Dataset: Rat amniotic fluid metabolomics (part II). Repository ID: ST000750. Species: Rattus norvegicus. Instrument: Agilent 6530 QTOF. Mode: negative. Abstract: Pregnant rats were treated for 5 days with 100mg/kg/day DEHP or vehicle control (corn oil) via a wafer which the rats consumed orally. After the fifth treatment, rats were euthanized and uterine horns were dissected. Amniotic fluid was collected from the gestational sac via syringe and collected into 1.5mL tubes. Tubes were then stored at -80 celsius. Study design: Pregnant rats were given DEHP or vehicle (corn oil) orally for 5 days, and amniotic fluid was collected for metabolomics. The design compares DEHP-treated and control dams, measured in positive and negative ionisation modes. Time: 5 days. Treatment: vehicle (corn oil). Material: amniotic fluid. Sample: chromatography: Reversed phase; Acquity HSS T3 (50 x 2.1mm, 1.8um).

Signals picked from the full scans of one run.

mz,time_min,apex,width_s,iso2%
87.009,2.06,1.5e3,4,-
209.069,2.06,9.1e2,2,-
203.010,2.07,1.2e3,4,-
257.072,2.08,1.5e3,4,-
265.034,2.08,1.3e3,4,-
269.086,2.09,1.6e3,8,-
337.050,2.09,1.0e3,6,-
177.022,2.10,3.7e3,6,-
343.051,2.10,1.1e3,4,-
385.125,2.10,9.7e2,5,-
305.055,2.10,2.0e3,5,-
147.065,2.10,1.6e3,11,-
359.110,2.10,9.2e2,4,-
141.015,2.13,1.9e3,5,-
217.030,2.14,1.9e3,21,-
248.963,2.14,1.2e3,12,-
116.046,2.15,4.5e3,9,-
172.998,2.15,3.3e3,14,-
234.986,2.15,1.7e3,15,-
267.095,2.15,1.5e3,7,-
295.099,2.16,2.6e3,11,-
265.036,2.16,1.8e3,5,-
345.105,2.16,1.4e3,7,-
191.048,2.16,1.3e3,4,-
343.065,2.16,1.3e3,7,-
246.116,2.16,1.0e3,7,-
253.069,2.17,2.0e3,12,-
327.022,2.17,1.5e3,9,-
347.109,2.18,3.3e3,5,-
257.077,2.18,2.4e3,6,-
269.087,2.18,1.6e3,16,-
188.092,2.18,1.0e3,8,-
216.087,2.19,3.1e3,7,-
303.082,2.19,2.3e3,8,-
178.977,2.19,1.3e3,19,-
251.014,2.20,1.4e3,9,-
243.135,2.20,1.0e3,7,-
145.930,2.20,9.3e2,34,-
204.087,2.22,2.0e3,18,-
337.069,2.23,2.2e3,3,-
244.997,2.23,1.8e3,9,-
248.899,2.23,1.2e3,13,-
401.112,2.24,1.3e3,7,-
463.103,2.24,1.1e3,11,-
227.054,2.25,2.8e3,15,-
180.972,2.25,2.0e3,47,-
433.122,2.25,1.3e3,12,-
225.061,2.26,1.3e3,10,-
166.927,2.26,1.1e3,9,-
248.966,2.28,1.1e3,4,-
242.943,2.30,3.1e3,35,-
116.069,2.30,1.8e3,9,-
218.984,2.30,1.2e3,5,-
140.986,2.32,3.1e3,49,-
299.071,2.34,1.3e3,4,-
248.962,2.34,1.3e3,6,-
310.935,2.35,1.2e3,14,-
232.921,2.35,1.0e3,12,-
197.022,2.35,1.7e3,30,-
275.055,2.38,4.0e3,8,-
289.944,2.39,2.9e3,11,-
276.084,2.40,2.2e3,12,-
421.046,2.40,2.1e3,10,-
310.000,2.40,1.3e3,12,-
147.011,2.40,4.2e3,5,-
404.157,2.40,2.7e3,4,-
99.009,2.40,2.4e3,8,-
239.078,2.40,2.3e3,4,-
144.066,2.40,2.2e3,11,-
443.140,2.40,1.3e3,10,-
326.123,2.40,1.3e3,9,-
243.135,2.40,1.2e3,11,-
248.114,2.40,9.8e2,8,-
481.090,2.41,3.8e3,10,-
345.992,2.41,1.5e3,8,-
474.073,2.41,1.3e3,8,-
352.004,2.42,2.2e3,8,-
218.102,2.42,2.0e3,7,-
87.045,2.43,4.0e3,7,-
584.122,2.43,2.8e3,8,-
420.044,2.43,2.1e3,8,-
686.275,2.43,2.0e3,8,-
291.941,2.43,1.8e3,11,-
186.041,2.43,1.8e3,8,-
164.946,2.43,1.5e3,7,-
355.146,2.43,1.1e3,7,-
221.057,2.43,1.1e3,6,-
368.033,2.43,9.2e2,4,-
257.077,2.44,3.0e3,5,-
295.045,2.44,2.5e3,7,-
711.228,2.44,1.9e3,7,-
225.057,2.44,1.5e3,10,-
262.057,2.44,1.1e3,10,-
411.087,2.44,9.7e2,8,-
293.054,2.45,4.8e3,8,-
429.074,2.45,4.5e3,9,-
403.074,2.45,2.2e3,9,42
303.082,2.45,1.9e3,8,-
246.114,2.45,1.7e3,2,-
353.135,2.45,1.6e3,8,-
